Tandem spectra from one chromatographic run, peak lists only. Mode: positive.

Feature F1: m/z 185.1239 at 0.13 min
55.060 50
84.078 100
85.088 100
108.077 100
167.109 100
170.099 100

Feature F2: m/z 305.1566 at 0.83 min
113.055 7
199.162 7
200.178 11
222.953 11
222.963 11
288.158 11
305.156 100

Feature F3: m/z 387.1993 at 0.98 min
59.065 18
102.129 18
105.066 37
105.071 100
121.061 18
121.069 18
267.115 18
281.098 18
286.152 18

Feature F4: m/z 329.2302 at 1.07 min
98.982 30
174.992 80
176.992 40
250.998 60
252.990 80
252.997 70
293.214 50
311.212 40
311.222 50
311.227 60
329.232 100

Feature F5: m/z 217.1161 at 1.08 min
82.949 16
98.974 16
111.120 16
158.006 58
158.011 100
158.020 50
199.164 25
217.114 58

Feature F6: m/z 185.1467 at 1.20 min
69.073 50
77.043 50
84.082 100
185.149 100

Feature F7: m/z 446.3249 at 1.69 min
59.062 5
59.069 5
342.013 5
429.364 5
446.324 100
446.330 64

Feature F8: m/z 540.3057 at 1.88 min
151.075 5
540.298 58
540.304 100

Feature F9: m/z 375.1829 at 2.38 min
100.045 50
147.023 50
293.176 100
305.160 50

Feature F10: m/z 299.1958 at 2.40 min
298.274 5
298.877 5
298.903 5
298.947 17
298.952 11
298.960 17
298.979 5
299.189 100
299.197 72
299.202 50
299.241 17
299.270 17
299.280 33
299.287 61
299.292 78
299.299 55
299.304 33
299.314 17

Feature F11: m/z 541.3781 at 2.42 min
317.266 11
481.212 11
482.313 17
482.326 17
483.303 17
483.325 100
483.335 55
483.347 28
497.171 11
541.380 61

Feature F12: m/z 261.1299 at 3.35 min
113.098 3
114.064 3
131.104 3
149.040 3
159.999 3
171.097 3
174.125 3
177.010 3
177.078 3
177.936 3
178.059 3
179.118 3
191.082 3
196.975 3
261.126 54
261.129 41
261.131 77
261.133 100

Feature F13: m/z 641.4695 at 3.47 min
59.065 21
583.398 26
583.405 31
583.415 36
583.422 21
583.429 26
641.463 63
641.470 100

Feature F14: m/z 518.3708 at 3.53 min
159.058 13
159.064 22
159.069 26
381.294 22
441.310 22
441.316 26
441.325 39
441.337 17
501.352 13
518.372 100

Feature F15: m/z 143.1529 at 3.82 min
59.064 14
82.994 22
84.078 14
84.080 22
101.009 14
101.103 14
101.109 36
101.112 22
101.949 14
102.091 14
102.098 14
125.021 14
143.153 100

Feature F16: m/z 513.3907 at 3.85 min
59.067 5
384.230 11
392.743 11
496.373 11
504.874 22
505.366 17
513.389 100

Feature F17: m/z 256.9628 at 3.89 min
57.075 5
145.126 11
173.133 11
196.911 11
240.154 11
256.963 100

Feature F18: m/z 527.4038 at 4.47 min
58.889 5
518.874 17
518.884 33
518.890 45
519.392 17
527.399 100

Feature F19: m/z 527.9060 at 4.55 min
71.088 3
392.751 6
519.383 19
519.390 22
519.396 22
519.902 6
526.261 6
527.902 100
527.912 71

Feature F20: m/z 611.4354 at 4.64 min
356.073 19
418.370 37
418.376 31
558.381 25
611.434 100
611.444 100

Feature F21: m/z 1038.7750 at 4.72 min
413.265 6
544.836 6
914.746 6
915.118 6
915.853 6
916.229 6
950.937 6
1038.765 100
1038.779 100

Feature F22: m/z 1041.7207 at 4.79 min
667.843 5
936.109 10
938.653 5
939.995 5
950.050 5
951.976 5
1041.711 100
1041.720 63
1041.734 84

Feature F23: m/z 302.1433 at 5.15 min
60.061 3
113.056 6
285.218 6
285.256 7
302.143 100

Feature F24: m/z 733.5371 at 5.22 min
416.296 5
641.502 5
641.545 5
645.240 5
645.807 5
648.992 5
671.845 5
672.918 5
733.538 100
733.546 83

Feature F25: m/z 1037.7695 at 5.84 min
810.739 5
811.737 5
915.810 5
933.070 5
933.852 5
934.115 5
934.793 5
945.203 5
946.954 5
956.526 5
975.770 5
1037.763 100
1037.777 79

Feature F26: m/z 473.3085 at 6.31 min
415.042 36
473.303 100

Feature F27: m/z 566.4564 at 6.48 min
286.189 6
479.336 6
506.315 6
506.903 6
507.053 6
508.848 6
522.878 6
566.448 93
566.458 100

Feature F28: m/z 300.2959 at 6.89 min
89.062 10
133.077 10
177.110 10
283.169 100
283.176 90
283.252 10
300.297 26

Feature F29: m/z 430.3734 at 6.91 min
59.065 5
430.368 100
430.379 55

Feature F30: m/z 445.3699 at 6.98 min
59.059 18
59.066 18
428.377 24
429.082 24
443.858 18
445.365 100
445.374 72

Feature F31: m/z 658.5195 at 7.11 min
59.062 5
497.349 11
497.371 39
497.384 55
497.390 28
497.396 33
641.487 17
658.511 100
658.522 89

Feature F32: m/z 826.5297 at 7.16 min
643.503 9
804.551 9
808.592 9
826.529 100
826.537 100

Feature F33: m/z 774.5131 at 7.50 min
539.421 5
677.540 17
774.512 100
774.520 78

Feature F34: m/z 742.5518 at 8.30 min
570.539 93
570.549 84
570.556 100
570.566 59
570.579 16
742.554 78

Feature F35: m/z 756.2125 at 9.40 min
184.068 100
468.284 24
571.551 24
601.510 24
729.604 24
731.586 24
738.439 24
739.215 24
739.541 24
752.546 24

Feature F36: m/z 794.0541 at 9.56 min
780.555 25
781.534 14
781.566 18
794.046 100
794.054 79
794.066 54

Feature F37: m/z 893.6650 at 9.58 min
806.549 22
835.584 71
835.592 64
835.600 78
835.616 42
835.633 35
893.656 100
893.677 72

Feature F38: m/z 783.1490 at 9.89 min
71.097 50
747.552 100

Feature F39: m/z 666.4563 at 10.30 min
385.147 3
610.390 6
664.354 7
666.453 100
666.460 60

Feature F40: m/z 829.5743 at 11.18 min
771.599 65
810.589 40
810.597 70
810.605 45
810.617 35
829.564 65
829.581 100

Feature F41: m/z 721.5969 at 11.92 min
184.070 4
721.587 100
721.595 50

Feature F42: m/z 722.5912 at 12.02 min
59.064 4
184.068 8
722.588 100
722.599 96

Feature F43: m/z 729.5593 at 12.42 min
129.074 4
390.274 9
391.291 9
569.520 4
729.562 100

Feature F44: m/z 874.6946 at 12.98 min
816.643 16
874.695 66
874.708 100

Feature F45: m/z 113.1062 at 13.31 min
58.066 5
67.064 5
69.033 9
71.053 5
71.083 5
82.065 5
84.079 5
85.001 5
85.962 5
113.105 81
113.109 100

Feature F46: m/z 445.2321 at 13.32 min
59.062 12
59.068 12
341.008 8
428.381 8
429.089 21
445.226 79
445.232 100

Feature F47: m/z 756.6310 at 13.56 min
576.553 15
594.591 10
738.603 15
738.611 15
738.618 30
738.626 30
738.634 30
738.641 20
756.621 100
756.632 90

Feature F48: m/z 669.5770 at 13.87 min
59.059 8
339.279 8
339.297 17
603.508 13
603.542 13
638.574 8
669.568 65
669.578 100

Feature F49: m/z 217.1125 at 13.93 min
98.975 14
158.009 75
158.014 100
175.985 14
217.112 57

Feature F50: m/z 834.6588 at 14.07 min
788.661 19
788.673 26
834.653 100
834.669 68

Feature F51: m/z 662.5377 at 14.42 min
644.636 8
662.534 100
662.541 66

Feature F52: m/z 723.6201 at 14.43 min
59.062 23
59.066 11
723.614 81
723.621 100

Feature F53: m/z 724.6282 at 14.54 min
59.067 10
370.354 6
673.577 6
706.683 6
724.629 100

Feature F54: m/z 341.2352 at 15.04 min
59.060 25
59.065 25
116.148 8
140.955 8
151.010 8
152.063 8
239.088 25
324.157 16
341.231 100
341.239 58

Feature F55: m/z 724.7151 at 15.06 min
59.065 23
724.709 100
724.716 84

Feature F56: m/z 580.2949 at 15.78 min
301.129 35
301.139 80
301.144 100
302.138 50
302.147 60
302.152 45
580.298 80

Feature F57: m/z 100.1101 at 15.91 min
55.060 9
58.035 4
58.064 7
70.065 4
83.084 11
85.090 4
100.108 35
100.112 100

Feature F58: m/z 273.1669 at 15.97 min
59.068 13
215.003 27
273.166 100

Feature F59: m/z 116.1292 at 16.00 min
72.082 5
74.100 100

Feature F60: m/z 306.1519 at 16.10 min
59.063 50
88.072 50
205.108 50
271.118 100

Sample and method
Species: Homo sapiens
Preparation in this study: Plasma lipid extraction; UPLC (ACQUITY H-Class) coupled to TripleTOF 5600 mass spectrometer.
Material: plasma
Dataset: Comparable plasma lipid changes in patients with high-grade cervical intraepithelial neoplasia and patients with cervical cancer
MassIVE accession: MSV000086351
